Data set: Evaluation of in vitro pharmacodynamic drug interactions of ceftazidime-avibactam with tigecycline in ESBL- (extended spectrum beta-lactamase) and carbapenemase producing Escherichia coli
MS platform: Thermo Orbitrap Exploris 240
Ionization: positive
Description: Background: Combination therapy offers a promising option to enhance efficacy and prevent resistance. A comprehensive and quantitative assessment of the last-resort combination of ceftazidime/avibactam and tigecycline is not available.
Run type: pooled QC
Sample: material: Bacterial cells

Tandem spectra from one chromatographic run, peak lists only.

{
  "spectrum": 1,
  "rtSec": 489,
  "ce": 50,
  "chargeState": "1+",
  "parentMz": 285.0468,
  "ms2": [[84.081,13],[108.836,8],[121.684,7],[126.055,9],[140.144,18],[159.444,8],[228.403,100],[228.436,61],[230.700,9]]
}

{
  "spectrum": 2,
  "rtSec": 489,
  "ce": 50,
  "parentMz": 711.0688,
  "ms2": [[139.983,13],[228.406,100],[228.436,34],[257.027,14],[453.798,16]]
}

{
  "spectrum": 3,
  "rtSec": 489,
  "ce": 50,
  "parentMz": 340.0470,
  "ms2": [[70.065,28],[72.381,30],[110.071,83],[228.400,45],[228.427,100],[305.187,36]]
}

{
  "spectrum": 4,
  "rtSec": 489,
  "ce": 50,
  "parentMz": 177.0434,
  "ms2": [[45.985,100],[53.047,88],[80.361,90],[108.817,83]]
}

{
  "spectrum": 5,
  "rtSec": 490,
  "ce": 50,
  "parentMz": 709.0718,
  "ms2": [[81.875,94],[97.087,97],[120.903,100],[384.880,98]]
}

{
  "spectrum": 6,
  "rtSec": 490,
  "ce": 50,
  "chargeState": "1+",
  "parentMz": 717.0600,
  "ms2": [[99.526,10],[114.800,11],[205.416,9],[228.406,100],[228.437,39]]
}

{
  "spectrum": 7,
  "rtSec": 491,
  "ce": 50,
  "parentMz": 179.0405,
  "ms2": [[41.707,85],[46.174,100],[47.657,81],[65.749,85],[95.922,86]]
}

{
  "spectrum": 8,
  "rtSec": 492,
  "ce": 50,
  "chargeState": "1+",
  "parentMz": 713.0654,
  "ms2": [[81.213,8],[112.337,8],[199.823,9],[228.418,100]]
}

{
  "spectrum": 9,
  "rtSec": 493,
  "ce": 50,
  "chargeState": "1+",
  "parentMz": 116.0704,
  "ms2": [[70.065,100],[116.070,21]]
}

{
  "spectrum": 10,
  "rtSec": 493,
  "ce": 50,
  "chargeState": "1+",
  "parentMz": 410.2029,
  "ms2": [[80.948,100],[90.977,33],[143.126,11],[321.045,10]]
}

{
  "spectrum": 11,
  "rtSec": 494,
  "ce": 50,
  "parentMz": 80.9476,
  "ms2": [[80.948,100]]
}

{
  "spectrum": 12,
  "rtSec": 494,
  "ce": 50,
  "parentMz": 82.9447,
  "ms2": [[50.364,3],[57.151,3],[60.734,3],[71.443,3],[75.448,3],[82.945,100]]
}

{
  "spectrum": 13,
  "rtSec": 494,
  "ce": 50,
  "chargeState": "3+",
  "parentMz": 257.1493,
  "ms2": [[80.948,15],[98.060,10],[98.096,18],[142.657,9],[152.046,9],[165.536,10],[202.666,12],[228.417,100],[241.504,9],[391.405,9]]
}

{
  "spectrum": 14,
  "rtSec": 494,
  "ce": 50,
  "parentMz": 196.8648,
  "ms2": [[45.409,100],[64.303,88],[134.473,86]]
}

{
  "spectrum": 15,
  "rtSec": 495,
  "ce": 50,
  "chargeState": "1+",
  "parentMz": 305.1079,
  "ms2": [[58.445,25],[79.099,26],[169.734,29],[176.066,54],[228.401,100],[228.434,95]]
}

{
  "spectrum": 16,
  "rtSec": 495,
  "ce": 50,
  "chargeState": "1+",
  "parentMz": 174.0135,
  "ms2": [[55.834,30],[87.701,28],[174.014,100]]
}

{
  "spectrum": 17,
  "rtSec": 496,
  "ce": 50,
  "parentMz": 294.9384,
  "ms2": [[90.976,97],[137.839,5],[158.964,10],[228.392,10],[228.424,100]]
}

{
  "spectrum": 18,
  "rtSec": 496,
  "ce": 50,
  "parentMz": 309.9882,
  "ms2": [[119.102,8],[174.014,100],[195.911,7],[195.996,26]]
}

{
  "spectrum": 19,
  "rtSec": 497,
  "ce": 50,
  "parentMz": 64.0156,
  "ms2": [[40.232,81],[40.353,77],[40.606,75],[41.361,76],[42.662,100],[43.778,83],[46.389,78],[46.514,76],[47.897,78],[54.885,78],[55.708,79],[56.138,75],[57.678,81],[59.209,91],[60.244,76],[64.016,76]]
}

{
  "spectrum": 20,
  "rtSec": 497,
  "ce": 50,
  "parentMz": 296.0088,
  "ms2": [[90.976,4],[159.899,3],[160.034,100],[251.147,4]]
}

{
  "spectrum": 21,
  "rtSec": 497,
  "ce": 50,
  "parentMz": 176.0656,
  "ms2": [[82.101,19],[90.799,18],[106.830,21],[154.792,19],[154.873,18],[176.066,100]]
}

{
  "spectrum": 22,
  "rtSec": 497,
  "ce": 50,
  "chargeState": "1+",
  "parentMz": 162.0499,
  "ms2": [[43.424,26],[60.439,29],[66.113,27],[95.053,26],[96.125,27],[162.050,100]]
}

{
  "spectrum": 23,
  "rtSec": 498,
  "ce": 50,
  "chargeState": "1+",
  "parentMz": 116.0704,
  "ms2": [[70.065,100],[116.070,22]]
}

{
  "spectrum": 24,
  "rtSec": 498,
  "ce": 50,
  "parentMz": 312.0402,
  "ms2": [[64.810,8],[69.396,10],[173.596,8],[176.066,100],[228.417,55]]
}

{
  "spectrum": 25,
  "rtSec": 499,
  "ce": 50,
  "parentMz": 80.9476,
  "ms2": [[44.339,1],[49.424,1],[60.517,1],[80.948,100]]
}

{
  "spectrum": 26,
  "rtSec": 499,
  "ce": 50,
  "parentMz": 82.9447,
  "ms2": [[45.207,3],[78.003,4],[82.945,100]]
}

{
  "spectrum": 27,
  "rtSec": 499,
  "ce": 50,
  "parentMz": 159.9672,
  "ms2": [[71.046,55],[91.981,100],[114.128,64]]
}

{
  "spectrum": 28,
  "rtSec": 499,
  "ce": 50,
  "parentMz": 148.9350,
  "ms2": [[45.960,9],[46.955,7],[48.104,9],[56.837,9],[78.724,8],[80.948,100]]
}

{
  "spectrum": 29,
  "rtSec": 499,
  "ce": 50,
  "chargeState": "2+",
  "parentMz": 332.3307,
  "ms2": [[80.948,9],[83.782,5],[91.054,100],[93.694,5],[166.484,5],[211.730,6],[228.407,6],[228.430,8],[240.268,20],[284.472,5],[332.331,53],[386.338,6],[501.170,5],[567.845,5],[575.807,6]]
}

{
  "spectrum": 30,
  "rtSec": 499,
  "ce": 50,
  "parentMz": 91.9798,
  "ms2": [[42.902,84],[43.660,100]]
}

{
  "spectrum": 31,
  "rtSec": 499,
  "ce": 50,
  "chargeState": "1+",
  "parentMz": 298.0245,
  "ms2": [[55.123,10],[69.244,11],[74.826,10],[101.141,10],[162.050,100],[228.417,67],[281.802,9]]
}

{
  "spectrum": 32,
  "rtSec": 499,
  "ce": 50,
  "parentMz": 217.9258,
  "ms2": [[51.619,10],[52.481,9],[53.594,11],[66.311,11],[80.948,100],[91.980,15],[95.205,10],[104.692,12],[114.315,12],[169.831,10]]
}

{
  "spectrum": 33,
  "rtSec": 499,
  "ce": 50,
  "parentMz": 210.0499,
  "ms2": [[55.207,25],[57.252,25],[65.861,24],[210.050,100]]
}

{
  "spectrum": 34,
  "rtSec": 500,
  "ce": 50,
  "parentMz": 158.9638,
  "ms2": [[46.987,3],[90.976,100]]
}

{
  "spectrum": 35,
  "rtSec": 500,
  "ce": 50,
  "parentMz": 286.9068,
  "ms2": [[78.998,17],[82.945,38],[167.400,15],[228.423,100],[250.192,17]]
}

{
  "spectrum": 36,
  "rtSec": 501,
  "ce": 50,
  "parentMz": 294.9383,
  "ms2": [[73.501,5],[90.977,41],[116.440,5],[135.761,5],[220.243,8],[228.409,100],[228.439,18],[245.347,7]]
}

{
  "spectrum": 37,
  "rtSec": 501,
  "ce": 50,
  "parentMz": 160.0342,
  "ms2": [[66.900,7],[71.876,8],[90.977,11],[160.034,100]]
}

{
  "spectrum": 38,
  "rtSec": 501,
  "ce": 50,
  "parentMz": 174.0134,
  "ms2": [[43.119,93],[48.927,88],[60.729,91],[64.793,100],[70.920,87],[84.256,89],[112.616,93],[153.471,92]]
}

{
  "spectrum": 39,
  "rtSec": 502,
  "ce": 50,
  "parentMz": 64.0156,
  "ms2": [[40.742,71],[42.527,73],[47.610,70],[48.010,76],[58.314,84],[64.016,100]]
}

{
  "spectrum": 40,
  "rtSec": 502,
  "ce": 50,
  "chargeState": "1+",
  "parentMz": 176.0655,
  "ms2": [[76.804,61],[93.606,62],[95.211,54],[95.848,60],[108.613,53],[168.658,66],[176.067,100]]
}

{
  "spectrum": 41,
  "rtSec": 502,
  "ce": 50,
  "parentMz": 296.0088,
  "ms2": [[101.961,16],[160.035,100],[228.101,14],[239.144,14]]
}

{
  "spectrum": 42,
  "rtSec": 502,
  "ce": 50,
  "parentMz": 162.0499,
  "ms2": [[43.351,100],[66.206,79],[76.694,76],[110.553,87],[133.802,85],[162.051,88]]
}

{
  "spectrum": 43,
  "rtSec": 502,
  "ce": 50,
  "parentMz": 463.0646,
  "ms2": [[62.080,13],[62.982,22],[76.975,14],[80.948,95],[82.945,93],[90.977,25],[195.995,29],[208.893,18],[222.925,15],[245.167,13],[247.893,13],[327.090,100]]
}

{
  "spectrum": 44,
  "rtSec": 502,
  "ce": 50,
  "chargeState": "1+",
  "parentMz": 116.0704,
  "ms2": [[70.065,100],[116.070,22]]
}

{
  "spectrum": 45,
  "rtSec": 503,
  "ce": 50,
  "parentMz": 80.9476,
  "ms2": [[70.052,1],[80.948,100]]
}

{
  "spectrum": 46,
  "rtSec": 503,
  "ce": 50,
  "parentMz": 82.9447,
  "ms2": [[42.034,1],[58.414,2],[72.337,1],[82.945,100]]
}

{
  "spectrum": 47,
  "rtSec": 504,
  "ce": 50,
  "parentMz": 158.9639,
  "ms2": [[42.099,5],[42.574,4],[57.569,5],[78.095,5],[90.977,100],[98.239,4],[132.852,5]]
}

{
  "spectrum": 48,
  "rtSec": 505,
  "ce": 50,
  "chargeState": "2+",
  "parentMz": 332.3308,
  "ms2": [[80.948,53],[91.054,100],[155.377,7],[173.327,7],[190.833,6],[228.397,21],[228.429,57],[240.269,25],[241.271,9],[332.329,47],[340.088,6]]
}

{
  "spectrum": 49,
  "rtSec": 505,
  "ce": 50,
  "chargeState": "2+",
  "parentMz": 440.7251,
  "ms2": [[111.277,18],[138.907,26],[143.807,19],[196.865,24],[198.862,29],[217.313,19],[228.402,100],[228.435,80],[245.113,31],[317.641,19],[361.786,19],[468.102,21],[485.214,18],[586.605,20],[660.157,20]]
}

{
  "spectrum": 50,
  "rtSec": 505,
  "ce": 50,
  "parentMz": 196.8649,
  "ms2": [[45.496,5],[77.730,5],[80.948,100],[90.913,6],[103.335,6],[165.222,6],[177.411,6]]
}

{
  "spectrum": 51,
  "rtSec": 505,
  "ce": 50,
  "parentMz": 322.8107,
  "ms2": [[58.577,12],[79.389,10],[80.948,85],[88.032,13],[113.520,12],[126.222,10],[228.395,21],[228.427,100]]
}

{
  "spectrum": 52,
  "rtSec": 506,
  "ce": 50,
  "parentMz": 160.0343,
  "ms2": [[48.013,24],[98.123,20],[106.116,23],[148.880,19],[160.035,100]]
}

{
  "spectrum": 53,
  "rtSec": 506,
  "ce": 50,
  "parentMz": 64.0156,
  "ms2": [[40.075,97],[40.776,100],[40.984,82],[42.436,82],[42.961,88],[43.637,99],[43.667,85],[47.499,98],[47.760,100],[49.970,85],[51.309,87],[51.617,88],[54.855,92],[54.959,81],[55.045,88],[57.853,98],[58.492,83],[58.881,96],[59.810,86],[64.015,99]]
}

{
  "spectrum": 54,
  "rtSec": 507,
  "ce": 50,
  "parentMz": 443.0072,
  "ms2": [[62.982,32],[80.948,100],[82.945,54],[174.014,13],[195.996,19],[240.220,10],[253.201,11],[268.120,12],[327.090,98]]
}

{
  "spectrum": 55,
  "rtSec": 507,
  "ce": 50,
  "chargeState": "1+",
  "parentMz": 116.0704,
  "ms2": [[70.065,100],[116.070,22]]
}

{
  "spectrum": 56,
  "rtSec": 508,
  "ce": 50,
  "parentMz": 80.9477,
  "ms2": [[80.948,100]]
}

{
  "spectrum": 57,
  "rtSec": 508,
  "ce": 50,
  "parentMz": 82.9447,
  "ms2": [[42.034,8],[72.065,3],[82.945,100]]
}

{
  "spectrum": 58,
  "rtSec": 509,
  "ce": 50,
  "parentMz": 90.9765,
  "ms2": [[40.349,54],[41.866,57],[42.070,59],[43.074,53],[46.987,78],[48.283,54],[50.795,60],[69.691,66],[85.436,55],[90.977,100]]
}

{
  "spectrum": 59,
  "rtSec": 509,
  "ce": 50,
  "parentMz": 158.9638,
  "ms2": [[61.005,9],[77.038,9],[90.977,100],[112.105,9]]
}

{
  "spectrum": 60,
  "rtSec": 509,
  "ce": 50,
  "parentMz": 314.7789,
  "ms2": [[66.604,9],[70.065,12],[70.270,11],[73.489,11],[80.948,11],[124.811,10],[151.402,11],[228.394,23],[228.425,100],[303.734,12]]
}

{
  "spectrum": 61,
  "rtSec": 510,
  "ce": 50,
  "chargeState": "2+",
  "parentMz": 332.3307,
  "ms2": [[91.054,100],[228.399,4],[228.429,11],[240.268,26],[264.100,4],[314.192,2],[332.331,50],[574.287,2]]
}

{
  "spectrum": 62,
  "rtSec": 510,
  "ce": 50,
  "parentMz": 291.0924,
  "ms2": [[62.982,5],[98.097,5],[132.053,4],[133.038,4],[144.980,3],[154.084,17],[160.075,4],[165.169,3],[176.066,45],[178.059,100],[231.070,2]]
}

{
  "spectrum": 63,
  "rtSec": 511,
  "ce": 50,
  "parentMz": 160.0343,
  "ms2": [[40.651,58],[40.744,64],[44.749,48],[52.256,57],[78.579,51],[85.056,48],[110.814,51],[127.308,51],[160.034,100]]
}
